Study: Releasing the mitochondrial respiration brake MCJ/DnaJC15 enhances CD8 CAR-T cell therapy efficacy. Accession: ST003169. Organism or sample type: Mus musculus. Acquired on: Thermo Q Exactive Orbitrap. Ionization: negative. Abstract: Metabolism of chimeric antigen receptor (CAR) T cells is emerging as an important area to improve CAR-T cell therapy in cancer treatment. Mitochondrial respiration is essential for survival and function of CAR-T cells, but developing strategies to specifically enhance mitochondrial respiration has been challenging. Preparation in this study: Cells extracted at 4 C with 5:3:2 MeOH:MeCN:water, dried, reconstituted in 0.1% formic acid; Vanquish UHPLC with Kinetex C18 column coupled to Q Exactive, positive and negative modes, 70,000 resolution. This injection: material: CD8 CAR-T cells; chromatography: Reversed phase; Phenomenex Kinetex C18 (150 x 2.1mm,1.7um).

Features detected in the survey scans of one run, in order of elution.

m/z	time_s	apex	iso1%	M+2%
434.864	236	7.1e4	-	-
414.859	236	6.0e4	-	-
336.888	236	1.7e5	-	-
275.872	236	8.2e4	-	-
339.003	236	5.6e4	-	-
456.846	236	5.2e4	-	-
298.871	236	9.2e4	-	-
155.002	237	4.1e5	-	-
161.100	237	1.1e5	-	-
358.870	237	9.3e4	-	-
98.949	237	7.9e4	-	-
184.955	237	6.1e4	-	-
436.840	237	6.0e4	-	-
296.820	237	5.1e5	-	-
195.906	237	2.9e5	13	-
219.893	237	1.5e5	-	-
316.854	237	9.5e4	-	-
294.826	237	6.9e4	-	-
174.966	237	5.4e4	-	-
410.880	237	4.8e4	-	-
334.899	237	6.0e4	-	-
256.992	238	8.6e4	-	-
332.910	238	5.0e4	-	-
256.902	238	2.4e5	-	-
272.883	238	2.0e5	-	-
316.890	238	8.2e4	33	-
176.895	238	4.8e4	-	-
198.893	238	5.6e4	-	-
256.928	238	5.5e4	-	-
378.837	238	4.9e4	-	-
94.981	238	3.7e5	-	-
192.911	238	1.1e5	-	-
250.948	238	7.3e4	-	-
221.025	239	4.4e5	-	-
114.934	239	2.3e5	-	-
207.009	239	1.7e5	-	-
172.970	239	9.4e4	-	-
217.854	239	3.5e5	-	-
214.981	239	1.0e5	-	-
252.943	239	5.8e4	-	-
254.939	239	5.1e4	-	-
292.837	240	1.2e5	17	-
316.779	240	8.6e4	-	-
198.959	240	7.1e4	-	-
164.999	240	4.4e5	-	-
218.852	240	8.4e4	-	-
299.859	240	6.3e4	-	-
137.004	240	3.5e5	-	-
94.981	240	3.4e5	-	-
94.993	240	1.8e5	-	-
118.952	240	5.3e4	-	-
122.988	240	7.7e4	-	-
214.859	241	1.7e5	-	-
156.949	241	6.3e4	-	-
296.829	241	6.3e4	-	-
154.960	241	7.4e4	-	-
334.798	241	5.1e4	-	-
180.018	241	1.1e5	-	-
340.796	241	7.5e4	-	-
172.958	241	6.8e4	-	-
338.795	241	6.2e4	-	-
236.887	242	5.6e4	-	-
118.927	243	1.3e5	-	-
337.797	243	5.2e4	-	-
117.929	244	4.9e5	9	-
200.955	249	5.9e4	-	-
178.973	249	1.6e5	-	-
181.010	250	1.6e5	-	-
99.006	250	4.1e5	-	-
164.957	250	9.3e4	-	-
260.976	250	6.4e4	-	-
352.945	250	5.4e4	-	-
112.986	251	2.4e5	-	-
176.984	251	5.9e4	-	-
142.020	251	1.1e5	-	-
78.959	252	2.9e5	-	-
83.025	252	3.4e5	-	-
165.019	253	3.9e5	-	-
112.986	254	1.9e5	-	-
78.959	254	2.5e5	-	-
158.893	255	1.4e5	-	-
106.041	255	1.7e5	-	-
109.041	256	1.2e5	-	-
158.893	257	1.3e5	-	-
161.894	257	1.5e5	-	-
162.893	258	4.2e5	-	-
121.030	258	1.1e5	-	-
158.893	259	1.5e5	-	-
127.001	261	5.2e5	-	-
158.893	262	1.6e5	-	-
80.917	264	2.8e5	-	-
127.001	264	5.0e5	-	-
162.893	264	4.5e5	-	-
159.894	264	2.8e5	-	-
165.019	264	3.0e5	-	-
161.894	265	1.9e5	-	-
160.893	265	3.1e5	-	-
158.893	265	1.7e5	-	-
127.001	266	4.9e5	-	-
118.927	266	6.9e4	-	-
162.893	266	4.4e5	-	-
162.893	268	4.4e5	-	-
158.893	269	1.7e5	-	-
162.893	269	4.5e5	-	-
121.030	269	1.1e5	-	-
160.893	269	3.1e5	-	-
120.032	270	1.3e5	-	-
89.024	270	1.7e5	-	-
127.001	271	4.9e5	-	-
80.917	271	3.0e5	-	-
121.030	272	1.2e5	-	-
118.927	272	5.8e4	-	-
68.014	273	2.1e5	-	-
158.893	273	1.7e5	-	-
117.929	274	2.3e5	-	-
158.893	274	1.6e5	-	-
118.927	274	6.2e4	-	-
74.025	274	1.7e5	-	-
162.893	275	4.3e5	-	-
80.917	276	3.0e5	-	-
158.893	277	1.5e5	-	-
127.001	278	4.8e5	-	-
117.929	280	2.0e5	-	-
158.893	280	1.6e5	-	-
158.893	281	1.6e5	-	-
118.927	281	5.3e4	-	-
165.019	282	2.7e5	-	-
117.929	283	1.9e5	-	-
127.001	283	4.9e5	-	-
89.024	283	1.7e5	-	-
165.019	284	2.7e5	-	-
80.917	284	2.9e5	-	-
161.894	285	1.7e5	-	-
162.893	286	3.8e5	-	-
162.893	289	3.8e5	-	-
127.001	291	4.8e5	-	-
74.025	291	1.8e5	-	-
121.030	292	1.2e5	-	-
117.929	292	1.8e5	-	-
80.917	293	3.0e5	-	-
80.917	295	2.9e5	-	-
78.919	295	2.9e5	-	-
89.024	296	1.6e5	-	-
117.929	297	1.6e5	-	-
162.893	297	3.3e5	-	-
74.025	298	1.8e5	-	-
